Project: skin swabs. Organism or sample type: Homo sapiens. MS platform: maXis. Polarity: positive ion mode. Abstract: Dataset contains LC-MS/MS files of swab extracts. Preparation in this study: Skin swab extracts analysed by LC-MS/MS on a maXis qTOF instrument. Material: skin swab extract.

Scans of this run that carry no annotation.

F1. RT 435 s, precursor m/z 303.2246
193.124 999
173.134 429
267.215 422
179.107 418
259.258 372
195.143 368
192.122 361
209.152 346
257.230 339
205.088 332

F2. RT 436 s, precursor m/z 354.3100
331.302 999
332.306 352
314.290 182
313.289 175
99.061 132
79.019 65
333.311 61
101.047 52
115.052 47
295.279 46

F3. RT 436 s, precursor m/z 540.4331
327.201 999
523.416 212
497.350 202
133.085 202
177.111 125
498.362 93
328.204 79
283.171 75
221.137 72
89.058 63

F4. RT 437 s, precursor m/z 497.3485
494.567 999
283.174 686
495.565 635
479.394 205
133.085 183
298.351 86
284.182 81
480.401 73
474.203 72
495.344 72

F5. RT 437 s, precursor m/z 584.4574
371.240 999
502.382 408
249.169 388
337.159 368
372.222 314
248.156 277
515.211 277
501.375 271
103.073 265
172.958 263

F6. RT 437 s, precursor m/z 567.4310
371.224 999
133.086 875
565.861 811
373.230 675
565.355 619
441.310 603
338.230 431
177.111 424
429.125 416
239.144 400

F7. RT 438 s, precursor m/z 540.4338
327.204 999
133.084 439
523.417 354
283.167 328
177.111 262
273.243 232
175.107 227
233.138 219
339.252 195
81.031 186

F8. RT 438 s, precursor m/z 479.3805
283.176 999
133.084 249
177.113 212
284.179 166
185.167 96
476.298 96
333.257 94
280.051 92
155.178 91
420.195 91

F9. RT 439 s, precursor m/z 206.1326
206.137 999
188.125 231
80.946 141
142.085 118

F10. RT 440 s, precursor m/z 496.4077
494.564 999
283.175 79
101.058 72
254.016 59
271.314 47
443.930 45
434.240 39
442.832 38
446.912 37
284.172 37

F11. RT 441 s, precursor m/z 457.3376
189.156 999
455.350 769
440.365 688
453.940 627
99.043 607
198.132 607
135.116 594
439.274 580
183.109 560
339.244 526

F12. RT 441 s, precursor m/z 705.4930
175.093 999
241.063 752
336.127 752
642.831 700
414.297 641
295.215 635
339.087 623
185.150 576
343.190 541
702.482 529

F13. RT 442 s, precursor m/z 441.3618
441.366 999
418.206 502
237.180 424
107.081 342
313.142 333
331.265 330
439.831 320
259.244 292
402.238 280
148.116 273

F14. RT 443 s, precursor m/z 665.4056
662.484 999
663.495 553
625.231 260
661.490 228
592.840 171
464.777 147
162.037 143
103.085 136
192.075 127
123.013 119

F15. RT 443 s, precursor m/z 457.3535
457.355 999
439.357 369
440.361 102
249.184 88
223.168 80
203.181 66
235.166 61
201.168 51
127.113 50
221.190 50

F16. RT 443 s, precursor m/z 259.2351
177.163 999
189.164 492
178.167 62
95.103 60
178.214 58
190.162 57
122.101 54
107.085 53
203.180 50
125.134 37

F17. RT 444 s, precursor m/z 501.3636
498.362 999
499.365 974
243.179 299
272.196 270
117.076 267
87.083 228
458.142 211
134.090 204
444.228 201
133.087 199

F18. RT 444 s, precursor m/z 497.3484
494.564 999
495.570 664
479.390 217
101.100 83
103.076 82
440.808 79
210.028 70
131.107 57
283.193 56
283.162 55

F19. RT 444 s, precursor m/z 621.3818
317.166 999
415.969 844
619.445 611
250.167 582
191.124 507
260.249 478
588.317 460
591.879 399
175.104 377
287.141 377

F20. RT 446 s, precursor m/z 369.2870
327.228 999
328.237 726
345.243 410
355.077 311
85.075 208
286.076 188
219.178 180
329.355 174
329.240 155
367.276 153

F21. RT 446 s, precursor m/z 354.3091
331.299 999
332.299 348
99.063 300
313.290 278
239.221 195
113.085 155
273.233 142
313.335 126
142.102 124
76.073 123

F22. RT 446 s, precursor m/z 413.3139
229.128 999
411.352 713
85.064 690
411.102 683
101.059 632
411.176 617
411.395 573
328.093 551
269.163 536
82.943 514

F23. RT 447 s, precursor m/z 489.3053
103.073 999
205.146 912
487.298 912
432.231 730
191.128 644
210.118 629
263.047 596
175.138 586
487.239 576
319.108 572

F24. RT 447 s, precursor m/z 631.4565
327.229 999
345.239 218
368.257 214
328.230 214
346.244 57
369.260 39
628.436 32
259.246 28

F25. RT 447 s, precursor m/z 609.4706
259.241 999
305.246 415
260.250 193
287.237 102
283.258 72
261.250 55
606.404 52
306.248 49
135.115 31
605.917 30

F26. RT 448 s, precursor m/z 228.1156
90.980 999
184.100 523
170.068 492
95.081 94

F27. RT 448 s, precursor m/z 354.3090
331.301 999
332.304 433
313.293 423
99.062 234
295.287 171
202.169 128
127.097 124
311.109 119
314.306 112
167.186 111

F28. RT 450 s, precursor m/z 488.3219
229.222 999
191.129 983
244.090 826
147.039 776
131.108 760
235.150 686
103.075 677
242.852 660
133.080 636
182.073 619

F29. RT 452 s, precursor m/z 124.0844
124.088 999
115.965 105
116.024 19

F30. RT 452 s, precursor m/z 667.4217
665.435 999
229.216 826
309.276 721
310.273 524
272.153 490
303.154 466
626.437 466
499.357 456
513.225 456
179.010 442

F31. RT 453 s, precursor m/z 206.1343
206.137 999
76.079 297
188.114 163
164.092 135
95.084 131
149.127 113
102.053 112

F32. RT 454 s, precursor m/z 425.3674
425.362 999
247.214 717
119.067 702
117.094 673
321.217 630
95.084 615
119.082 565
164.965 514
366.027 478
207.171 470

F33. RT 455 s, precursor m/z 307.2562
169.131 999
237.192 897
227.129 877
289.253 754
193.159 724
137.128 713
305.246 673
164.865 591
297.796 489
305.187 448

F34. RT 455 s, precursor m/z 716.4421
714.481 999
713.978 881
714.432 588
133.083 571
714.570 383
273.241 355
463.252 345
287.260 341
548.383 327
312.018 324

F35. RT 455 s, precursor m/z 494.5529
491.333 999
492.337 949
270.309 649
143.104 375
367.770 307
297.329 296
267.136 289
219.965 285
312.101 285
395.255 285

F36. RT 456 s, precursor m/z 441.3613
361.337 999
205.193 742
149.128 609
151.099 522
333.351 404
193.197 349
400.229 334
219.220 323
209.153 320
89.065 316

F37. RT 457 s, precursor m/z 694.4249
691.490 999
692.501 600
301.172 195
692.422 191
229.252 143
335.248 131
495.353 128
332.936 125
111.079 117
691.616 114

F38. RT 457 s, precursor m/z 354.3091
331.305 999
332.304 283
313.292 187
295.282 146
314.296 121
101.041 104
113.078 104
99.061 98
131.091 76
85.101 72

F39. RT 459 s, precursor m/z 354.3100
331.305 999
313.291 373
332.306 231
131.086 117
113.076 108
147.081 79
97.048 78
314.301 68
333.302 60
100.061 56

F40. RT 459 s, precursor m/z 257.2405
103.070 999
189.165 771
149.130 751
85.063 617
125.095 597
167.171 543
135.115 536
96.087 483
159.138 463

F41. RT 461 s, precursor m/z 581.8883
579.389 999
177.110 166
573.394 115
461.265 107
313.312 83
133.086 78
228.119 58
188.098 58
333.192 58
476.346 58

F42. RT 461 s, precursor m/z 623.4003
229.213 999
540.004 892
264.970 878
620.433 857
89.066 843
621.408 843
545.377 785
607.375 743
274.938 692
620.885 692

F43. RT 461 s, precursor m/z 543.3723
221.142 999
540.360 781
541.236 703
466.412 624
540.867 597
131.106 559
151.096 546
133.081 513
540.767 486
463.277 467

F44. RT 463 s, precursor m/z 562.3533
560.128 999
559.127 683
133.090 147
188.081 135
377.216 133
101.060 106
439.251 100
547.627 100
560.188 91
177.057 84

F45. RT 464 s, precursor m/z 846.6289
173.155 999
117.089 663
174.160 524
590.896 357
808.043 354
843.657 329
99.081 273
559.132 264
697.396 264
642.475 261

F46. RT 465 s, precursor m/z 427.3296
409.345 999
391.335 715
203.184 644
424.487 582
392.345 564
177.164 417
215.176 400
425.497 400
223.165 391
163.145 382

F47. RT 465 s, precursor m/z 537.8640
355.068 999
223.064 993
111.113 855
99.079 741
371.104 716
273.170 704
89.058 679
372.090 672
534.355 635
208.135 584

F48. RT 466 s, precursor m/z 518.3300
507.349 999
225.255 595
419.273 585
331.157 530
232.123 525
373.179 525
166.089 514
516.380 470
373.222 420
245.233 415

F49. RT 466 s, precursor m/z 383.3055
338.337 999
336.173 814
170.158 711
301.143 643
381.299 575
99.061 554
342.255 534
170.035 492
239.157 417
359.186 410

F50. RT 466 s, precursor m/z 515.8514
133.088 999
89.060 497
514.340 460
239.147 435
201.175 389
475.368 376
165.112 360
214.135 343
227.198 339
233.177 326

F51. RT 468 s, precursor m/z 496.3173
494.564 999
494.521 106
115.075 98
241.273 79
117.090 76
157.126 73
302.216 73
453.383 68
271.319 67
493.750 66

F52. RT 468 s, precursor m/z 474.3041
471.368 999
313.319 613
139.164 593
218.105 586
107.068 572
339.226 544
212.196 537
351.197 510
442.373 496
435.358 482

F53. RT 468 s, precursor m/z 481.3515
202.162 999
309.214 910
479.343 883
437.921 865
147.102 784
395.255 687
143.107 669
359.687 669
89.062 633
299.074 633

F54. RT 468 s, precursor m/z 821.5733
143.104 999
481.360 733
521.510 545
521.232 502
818.649 502
817.639 497
662.928 484
266.962 478
548.284 466
818.566 454

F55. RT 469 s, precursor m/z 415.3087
397.304 999
195.140 840
107.082 726
413.288 719
147.106 687
134.093 675
215.194 649
228.122 630
179.146 579
95.082 548

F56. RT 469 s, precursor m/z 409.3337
313.254 999
137.138 462
175.114 416
85.099 409
227.179 378
239.014 375
177.167 367
245.195 329
170.086 325
233.192 325

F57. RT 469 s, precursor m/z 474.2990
266.173 999
392.394 817
125.028 735
307.183 726
392.783 708
204.935 636
259.238 627
177.160 590
283.270 563
301.284 554

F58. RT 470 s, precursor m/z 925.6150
922.006 999
923.659 362
923.008 349
789.999 123
677.968 79
790.988 59
924.029 51
321.927 50
341.945 40
546.952 38

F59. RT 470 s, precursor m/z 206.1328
102.056 999
188.128 666
170.120 621
190.099 592
148.105 511

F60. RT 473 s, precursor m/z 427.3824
409.384 999
219.210 983
191.176 676
410.385 500
109.100 403
207.177 307
135.119 281
161.134 246
205.196 230
189.162 222

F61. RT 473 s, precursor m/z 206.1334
188.128 999
102.058 506
164.117 368
126.100 314
170.119 294
181.981 251
76.074 192

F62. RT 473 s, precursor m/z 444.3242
117.089 999
175.132 924
233.175 579
115.105 301
442.378 232
160.107 228
203.187 191
424.367 191
365.297 182
210.193 180

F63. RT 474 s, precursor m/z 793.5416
113.059 999
474.301 954
226.104 891
222.128 882
465.411 846
333.237 828
157.124 792
329.247 783
270.195 720
735.475 720

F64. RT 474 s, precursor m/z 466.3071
367.803 999
243.172 962
121.099 952
389.254 839
370.260 744
406.336 726
447.383 707
103.071 698
111.115 698
255.093 698

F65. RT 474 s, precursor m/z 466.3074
140.071 999
231.193 952
249.204 859
301.209 757
117.094 691
109.101 672
440.797 672
304.162 663
464.519 644
232.196 635

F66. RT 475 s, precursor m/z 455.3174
173.155 999
117.091 673
243.177 593
429.294 575
231.198 461
257.248 412
115.111 350
175.130 347
347.280 344
81.033 317

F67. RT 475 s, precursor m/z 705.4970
229.212 999
607.126 942
223.061 905
686.645 857
626.519 848
355.069 829
690.270 829
175.130 820
373.119 791
267.009 754

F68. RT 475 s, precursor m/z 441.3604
175.137 999
115.111 848
117.093 719
439.499 542
173.155 528
85.102 435
285.981 395
187.149 351
420.198 351
202.044 337

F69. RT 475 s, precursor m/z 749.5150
747.514 999
337.218 370
290.984 335
248.980 328
387.684 328
243.242 320
597.392 317
117.088 313
173.159 301
584.629 297

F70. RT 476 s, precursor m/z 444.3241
117.093 999
175.133 706
115.112 513
173.160 502
291.219 330
133.097 260
115.075 239
268.258 210
99.082 208
233.176 172

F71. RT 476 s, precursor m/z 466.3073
231.194 999
424.759 773
174.166 698
235.839 657
115.117 636
429.301 547
173.159 534
116.114 479
177.159 479
347.282 472

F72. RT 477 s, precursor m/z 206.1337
188.127 999
189.140 479
102.058 354
163.090 346
155.996 192
181.976 177

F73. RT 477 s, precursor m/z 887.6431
173.153 999
231.194 486
115.110 313
289.234 189
291.214 158
175.136 101
174.158 94
233.174 91
347.280 88
116.115 85

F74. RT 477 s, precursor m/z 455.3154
173.157 999
115.106 409
445.309 245
201.961 240
310.184 232
117.094 217
233.170 214
385.269 204
196.139 197
405.352 197

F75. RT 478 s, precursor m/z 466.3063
429.943 999
173.148 870
152.024 840
89.061 590
463.358 590
442.836 560
359.940 545
326.799 507
421.315 507
463.279 507

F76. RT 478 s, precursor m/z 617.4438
614.415 999
111.115 989
337.246 989
530.767 960
169.024 900
597.493 890
514.360 851
101.060 781
107.971 771
293.241 762

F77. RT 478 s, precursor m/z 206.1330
188.126 999
166.102 277
102.101 266
137.043 252
103.075 244
170.117 198
162.091 185
164.094 106
188.820 95
102.049 81

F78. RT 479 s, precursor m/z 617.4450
263.186 999
118.093 862
195.143 852
595.253 793
249.860 774
218.075 764
477.888 744
259.259 715
378.774 715
205.166 695

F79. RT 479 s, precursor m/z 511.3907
261.218 999
319.266 476
163.112 433
191.136 254
365.254 229
411.190 211
379.168 181
509.587 181
384.225 179
325.265 170

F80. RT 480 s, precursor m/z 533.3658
530.411 999
531.410 338
157.119 278
362.129 207
531.383 199
175.136 197
471.796 195
371.241 189
273.209 183
195.910 161

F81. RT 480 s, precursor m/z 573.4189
147.100 999
545.392 638
295.066 625
98.987 599
143.107 586
335.286 567
185.888 541
362.882 528
570.539 528
329.341 483

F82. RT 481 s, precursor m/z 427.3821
219.210 999
191.177 755
409.383 659
205.194 493
95.086 446
243.213 385
217.208 360
107.080 303
185.131 284
410.383 279

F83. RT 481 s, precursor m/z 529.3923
175.156 999
511.432 830
527.605 803
322.016 794
503.291 749
189.012 642
157.126 597
342.877 589
324.806 580
464.942 562

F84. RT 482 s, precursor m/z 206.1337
206.137 999
188.127 134
102.055 92
165.163 91
170.122 76
103.061 73
147.973 71
152.107 65
189.126 34

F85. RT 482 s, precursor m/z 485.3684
316.223 999
215.967 951
254.916 879
425.314 867
377.204 855
483.345 819
379.365 807
87.043 746
287.295 746
315.783 626

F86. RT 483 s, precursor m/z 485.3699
214.157 999
117.092 875
406.792 797
483.377 774
99.079 697
231.198 689
290.820 558
256.256 542
438.234 542
195.135 527

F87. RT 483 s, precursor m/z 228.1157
213.086 999
201.915 862
137.966 820
186.955 820
123.115 631
200.956 631
101.965 515
210.823 421
145.961 147

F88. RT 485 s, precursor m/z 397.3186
184.890 999
267.159 905
378.274 834
277.258 799
378.819 694
228.125 623
203.180 599
267.088 576
333.829 552
319.281 459

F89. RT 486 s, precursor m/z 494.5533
115.111 999
173.150 971
368.197 723
101.096 668
313.264 627
291.116 593
427.299 593
243.178 503
174.156 489
332.802 489

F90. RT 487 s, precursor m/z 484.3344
173.153 999
115.112 880
81.032 644
175.128 412
117.089 376
289.236 348
214.152 268
291.217 201
101.093 184
427.303 181

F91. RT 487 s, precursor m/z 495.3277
115.111 999
173.149 914
270.315 573
429.289 497
101.099 488
290.252 426
217.115 386
448.802 386
287.260 351
276.262 346

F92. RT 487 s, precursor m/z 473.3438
117.091 999
175.133 843
173.156 718
115.111 679
233.174 436
115.076 413
291.217 287
349.265 240
407.293 201
467.348 128

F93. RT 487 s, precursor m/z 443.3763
407.369 999
191.179 705
109.107 613
425.369 589
207.182 568
299.270 427
94.118 415
426.392 406
424.137 386
401.791 369

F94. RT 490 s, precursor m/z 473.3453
233.174 999
115.109 954
117.091 597
175.132 574
173.156 447
231.196 236
195.159 200
135.031 188
118.096 186
115.074 179

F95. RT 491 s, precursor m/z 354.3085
331.303 999
313.293 567
99.062 326
332.307 270
128.097 163
257.224 162
117.073 159
113.078 139
141.111 122
315.295 113

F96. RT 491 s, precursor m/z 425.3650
407.369 999
205.194 926
99.080 736
409.359 550
125.087 511
405.341 505
137.136 500
149.058 483
167.056 472
107.089 449

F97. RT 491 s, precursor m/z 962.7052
794.538 999
344.760 673
960.104 659
449.156 616
499.087 560
232.194 553
239.097 545
157.115 524
960.590 460
959.596 404

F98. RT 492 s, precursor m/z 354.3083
331.304 999
332.306 293
313.295 161
111.063 108
99.062 102
295.282 80
129.072 78
113.078 75
314.291 67
97.100 63

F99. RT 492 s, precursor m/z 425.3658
110.108 999
205.155 839
123.118 831
82.951 785
135.119 762
109.103 747
77.042 739
179.179 717
253.213 709
147.115 694

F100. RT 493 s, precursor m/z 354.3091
331.303 999
313.293 506
332.299 171
333.313 136
113.077 132
97.102 110
285.257 99
349.315 99
314.309 85
295.280 85

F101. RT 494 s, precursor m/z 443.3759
203.178 999
425.384 999
299.272 774
201.163 699
109.103 674
297.257 504
229.192 474
441.288 471
217.196 454
131.084 449

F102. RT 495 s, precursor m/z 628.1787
371.101 999
355.071 607
372.098 482
223.062 394
266.995 367
445.120 279
281.052 278
356.078 266
299.060 208
207.032 186

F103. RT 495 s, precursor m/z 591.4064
589.400 999
355.072 995
250.962 521
356.072 464
285.002 414
108.086 397
221.084 397
290.276 372
191.142 361
212.149 344

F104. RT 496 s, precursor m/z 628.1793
371.102 999
223.064 699
281.049 528
355.069 411
372.099 316
298.083 248
356.066 244
297.078 235
299.061 230
225.043 209

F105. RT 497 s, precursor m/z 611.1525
355.068 999
371.103 780
285.009 420
446.122 403
429.089 383
273.254 329
263.143 326
324.988 324
224.078 298
591.162 275

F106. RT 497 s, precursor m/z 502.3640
175.134 999
117.090 606
233.172 359
115.115 293
499.400 271
291.211 198
99.079 187
177.112 182
476.397 178
231.196 175

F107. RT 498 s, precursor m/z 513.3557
173.152 999
115.112 895
81.030 633
214.157 490
117.089 488
175.133 370
243.175 367
429.279 360
231.194 340
101.093 326

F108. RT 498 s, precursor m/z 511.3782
173.154 999
115.112 600
117.093 348
214.155 301
233.179 230
81.031 194
371.246 188
193.142 160
429.278 151
231.193 150

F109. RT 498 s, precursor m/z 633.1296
309.276 999
283.264 727
630.382 441
229.209 394
145.126 389
293.192 384
226.037 370
593.393 366
437.244 342
502.358 337

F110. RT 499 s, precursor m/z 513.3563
173.155 999
115.111 886
81.031 532
117.091 341
231.193 289
175.133 193
174.160 159
214.157 153
233.173 149
347.282 147

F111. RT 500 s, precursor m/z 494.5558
494.558 999
229.121 151
242.286 135
301.808 132
473.791 131
334.820 115
98.983 110
243.291 109
298.342 104
433.394 95

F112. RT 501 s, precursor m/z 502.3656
117.091 999
173.153 881
175.131 615
115.111 610
233.175 359
291.216 128
115.077 107
175.166 102
118.094 97
116.113 92

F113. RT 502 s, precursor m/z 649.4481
563.354 999
422.332 551
646.481 465
213.223 386
196.867 375
102.061 367
387.247 367
647.446 355
228.128 351
178.141 328

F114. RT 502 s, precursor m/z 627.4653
319.264 999
261.229 966
377.300 484
624.522 385
193.125 383
625.532 350
625.414 321
625.498 313
443.804 255
117.095 225

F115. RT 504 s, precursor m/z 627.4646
261.221 999
175.131 495
320.260 348
319.257 288
107.050 244
163.110 238
101.095 223
625.532 197
127.149 196
233.232 191

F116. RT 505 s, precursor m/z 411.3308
304.138 999
324.857 965
212.032 931
119.976 772
223.882 693
228.119 613
307.026 556

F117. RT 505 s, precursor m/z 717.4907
117.091 999
273.190 764
447.308 674
714.977 609
503.334 560
331.216 477
688.973 420
714.499 409
621.417 390
228.119 386

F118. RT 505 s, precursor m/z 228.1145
201.087 999
182.947 803
141.925 775
182.990 775
188.120 766
153.954 700
178.954 504
154.054 495
211.094 233
